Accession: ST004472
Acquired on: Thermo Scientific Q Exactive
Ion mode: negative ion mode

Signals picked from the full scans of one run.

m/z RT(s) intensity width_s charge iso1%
252.485 845 6.1e5 5 - -
446.953 845 6.1e5 6 - -
300.049 845 6.1e5 8 - -
606.940 845 6.0e5 9 - -
688.944 845 5.2e5 7 - -
691.014 845 4.8e5 6 - -
268.041 845 4.3e5 10 - -
770.946 845 4.2e5 8 - -
528.956 845 3.5e5 5 - -
410.061 845 3.3e5 9 - -
322.941 845 3.3e5 5 - -
706.989 845 3.3e5 5 - -
236.999 845 2.9e5 14 - -
398.024 845 2.9e5 7 - -
548.956 845 2.9e5 5 - -
684.083 845 2.6e5 6 - -
304.060 845 2.5e5 6 - -
610.960 845 2.5e5 6 - -
382.051 845 2.4e5 9 - -
286.973 845 2.3e5 4 - -
282.056 845 2.3e5 5 - -
125.024 845 2.3e5 8 - -
364.059 845 2.1e5 14 - -
403.082 845 1.7e5 6 - -
480.029 845 1.3e5 5 - -
448.018 845 1.2e5 6 - -
142.996 846 8.9e5 39 - -
338.066 846 4.6e5 9 - -
250.030 846 3.2e5 11 - -
852.948 846 3.1e5 7 - -
121.040 846 3.0e5 7 - -
432.045 846 3.0e5 12 - -
261.059 846 2.8e5 11 - -
405.031 846 2.7e5 5 - -
712.962 846 2.4e5 6 - -
228.118 846 2.0e5 22 - -
141.056 846 1.9e5 19 - -
466.953 846 1.9e5 6 - -
141.123 846 1.8e5 40 - -
215.033 846 1.7e5 9 - -
